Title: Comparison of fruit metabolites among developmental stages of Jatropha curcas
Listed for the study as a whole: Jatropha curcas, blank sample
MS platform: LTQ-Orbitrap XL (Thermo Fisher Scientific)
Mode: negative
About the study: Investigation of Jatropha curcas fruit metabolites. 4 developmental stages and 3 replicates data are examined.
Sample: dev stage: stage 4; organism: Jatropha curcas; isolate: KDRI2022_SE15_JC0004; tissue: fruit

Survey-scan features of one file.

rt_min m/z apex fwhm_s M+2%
22.07 467.035 4.0e6 12 -
22.07 476.040 1.4e6 11 -
22.12 567.264 9.8e5 8 -
22.15 953.087 1.4e7 15 11
22.18 431.097 1.9e7 10 2
22.32 160.956 1.9e6 47 -
22.50 447.092 1.3e6 11 -
22.50 531.243 8.1e5 9 -
22.59 431.155 2.1e6 9 -
22.59 1141.119 7.3e5 9 19
22.62 570.056 3.7e6 9 -
22.71 441.081 2.0e6 9 3
22.71 487.087 8.2e5 9 -
22.73 979.067 1.6e6 11 12
22.73 489.030 1.1e6 12 -
22.79 491.081 1.7e6 9 3
22.85 160.956 2.0e6 42 -
22.85 162.953 1.2e6 91 -
22.91 545.055 1.0e6 16 -
23.00 567.207 2.8e6 9 5
23.00 435.128 1.0e6 9 -
23.09 300.998 1.0e7 17 1
23.09 603.003 4.6e6 10 5
23.14 565.191 3.2e6 9 -
23.14 519.186 7.4e5 9 -
23.20 623.160 2.5e6 7 -
23.20 577.154 1.2e6 9 -
23.23 567.206 1.3e6 9 -
23.35 983.098 8.0e5 16 16
23.38 435.222 2.4e6 9 -
23.58 361.186 1.1e6 11 -
23.58 355.102 1.1e6 9 -
23.79 417.212 5.0e6 9 -
23.85 161.045 1.1e6 581 -
23.94 160.956 2.2e6 53 -
23.99 921.098 1.3e6 12 14
24.20 335.040 8.4e5 18 -
24.23 480.024 7.7e5 12 -
24.26 979.066 1.8e7 10 11
24.26 489.029 5.2e6 10 -
24.26 979.568 7.4e5 7 -
24.34 162.953 1.4e6 109 -
24.34 665.243 1.3e6 9 -
24.49 453.055 9.3e5 9 -
24.49 663.227 7.5e5 11 -
24.55 160.956 2.2e6 14 -
24.76 453.055 2.1e6 9 -
24.82 397.076 1.1e6 12 -
24.87 161.045 1.3e6 647 -
24.93 160.956 2.4e6 30 -
24.99 225.061 6.7e6 338 -
24.99 207.051 1.5e6 354 -
25.14 160.956 2.4e6 34 -
25.14 505.227 1.5e6 9 3
25.20 179.056 3.9e6 176 -
25.32 649.248 7.7e5 11 9
25.76 345.170 1.9e6 11 3
25.87 551.102 1.3e7 9 3
25.87 1057.207 1.8e6 9 18
25.87 343.045 1.6e6 9 -
25.90 854.206 1.1e6 11 10
26.05 160.956 2.2e6 32 -
26.55 179.056 3.6e6 9 -
26.55 160.956 2.4e6 35 -
26.55 162.953 1.5e6 125 -
27.20 162.953 1.7e6 69 -
27.26 160.956 2.6e6 41 -
27.40 179.056 4.2e6 72 -
27.49 585.232 2.0e6 9 7
27.49 631.238 1.6e6 9 7
27.64 220.959 4.5e6 405 -
28.05 160.956 2.6e6 51 -
28.14 225.061 6.6e6 183 -
28.14 179.056 3.9e6 25 -
28.20 659.392 8.9e5 894 -
28.23 349.105 1.2e6 891 -
28.23 440.927 1.0e6 741 -
28.37 207.059 1.8e6 405 -
28.40 657.108 1.0e6 11 6
28.43 179.056 3.9e6 25 -
28.58 294.981 1.6e6 16 -
28.61 230.986 1.9e6 14 -
28.73 160.956 2.5e6 7 -
28.79 179.056 4.3e6 67 -
28.85 220.959 4.6e6 211 -
28.85 394.107 1.3e6 704 -
28.85 570.067 9.0e5 834 -
28.87 568.070 1.3e6 871 -
29.05 160.956 2.8e6 25 -
29.37 160.956 2.8e6 14 -
29.49 160.956 2.7e6 11 -
29.99 676.325 1.0e6 10 -
30.02 327.217 1.3e7 10 1
30.05 179.056 3.8e6 26 -
30.16 160.956 2.8e6 44 -
30.28 179.056 3.9e6 48 -
30.46 160.956 3.0e6 19 -
30.49 207.059 2.1e6 151 -
30.72 978.408 2.6e6 9 15
30.72 932.402 8.8e5 11 15
